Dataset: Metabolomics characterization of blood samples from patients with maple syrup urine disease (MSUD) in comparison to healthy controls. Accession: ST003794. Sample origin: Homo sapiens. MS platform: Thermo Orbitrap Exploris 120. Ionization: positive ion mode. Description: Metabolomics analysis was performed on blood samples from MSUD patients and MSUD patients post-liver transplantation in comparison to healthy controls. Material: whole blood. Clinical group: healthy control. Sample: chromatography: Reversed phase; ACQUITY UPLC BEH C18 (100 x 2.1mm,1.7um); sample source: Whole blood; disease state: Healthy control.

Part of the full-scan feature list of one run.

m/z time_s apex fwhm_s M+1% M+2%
582.832 117 1.3e5 9 96 -
256.582 117 1.2e5 5 - -
574.333 117 1.1e5 4 - -
575.369 117 1.0e5 2 - -
77.999 117 2.5e5 17 - -
235.571 117 1.7e5 3 - -
569.323 117 1.4e5 8 59 -
256.227 117 1.3e5 4 - -
249.206 117 1.2e5 4 - -
119.086 117 1.2e5 4 - -
343.295 117 1.1e5 1 - -
179.107 117 8.4e5 4 11 -
484.436 117 1.3e5 1 - -
297.206 117 1.2e5 8 - -
548.318 118 9.0e5 9 - -
99.014 118 5.4e5 11 - -
241.884 118 1.4e5 11 - -
276.597 118 1.3e5 4 - -
368.425 118 1.2e6 2 28 -
851.398 118 4.3e5 4 61 -
582.331 118 1.9e5 9 - -
823.380 118 1.7e5 4 - -
119.084 118 1.6e5 5 - -
498.343 118 1.1e5 5 - -
255.582 118 6.4e5 5 33 -
235.069 118 4.6e5 5 - -
130.522 118 4.5e5 15 - -
500.277 118 3.7e5 4 37 21
488.301 118 3.6e5 6 30 -
397.201 118 1.8e5 5 - -
295.118 118 1.8e5 5 - -
300.253 118 1.7e5 8 - -
298.625 118 1.7e5 4 - -
391.306 118 1.6e5 4 - -
174.953 118 1.1e5 9 - -
329.150 118 1.1e5 7 - -
542.324 118 1.3e6 4 35 6
867.372 118 4.0e5 4 - -
414.321 118 1.9e5 7 - -
386.290 118 1.8e5 12 - -
846.442 118 1.5e5 4 - -
492.273 118 1.3e5 2 60 -
869.377 118 1.1e5 1 - -
281.138 119 5.4e5 6 - -
276.096 119 3.3e5 5 - -
458.254 119 2.9e5 6 31 -
373.295 119 2.0e5 4 - -
378.212 119 1.9e5 6 - -
442.316 119 1.3e5 10 - -
486.343 119 1.1e5 5 - -
191.143 119 2.3e5 4 - -
358.295 119 1.9e5 8 - -
413.287 119 4.2e5 5 - -
476.277 119 1.9e5 4 - -
330.264 119 1.4e5 12 - -
477.281 119 1.1e5 4 - -
518.324 120 1.1e6 4 33 -
512.468 120 2.8e5 2 40 -
515.136 120 2.7e5 6 - -
286.625 120 2.3e5 3 - -
312.159 120 2.2e5 4 - -
538.483 120 2.1e5 2 - -
183.080 120 1.5e5 4 - -
406.244 120 1.7e5 8 - -
356.280 120 1.5e5 11 - -
264.269 120 1.4e5 4 - -
335.220 120 1.3e5 11 - -
524.371 120 7.5e5 15 - -
282.910 120 5.9e5 14 13 15
256.679 120 1.9e5 3 - -
429.261 120 1.5e5 5 - -
400.306 120 1.4e5 9 - -
169.145 120 1.3e5 15 - -
342.779 120 1.1e5 1 - -
398.290 120 1.0e5 9 - -
428.337 120 1.6e5 6 - -
470.347 120 1.3e5 4 - -
491.295 120 1.2e5 8 - -
282.131 121 2.8e5 3 35 -
402.238 121 1.7e5 4 - -
399.358 121 1.6e5 3 - -
209.946 121 1.3e5 16 - -
546.489 121 1.2e5 2 - -
224.988 121 1.0e5 11 - -
223.988 121 9.6e5 18 - -
529.208 121 2.2e5 3 - -
399.764 121 1.6e5 5 - -
540.306 121 1.3e5 4 - -
370.295 121 1.2e5 6 - -
391.165 121 1.2e5 3 - -
419.756 121 1.1e5 6 - -
311.633 121 5.4e5 3 - -
167.070 121 4.8e5 3 - -
490.291 121 4.0e5 4 - -
132.531 121 3.8e5 10 - -
288.253 121 1.3e5 4 - -
412.327 121 1.3e5 3 - -
109.023 121 1.2e6 18 - -
414.240 121 1.1e6 3 19 -
130.533 121 9.1e5 17 - -
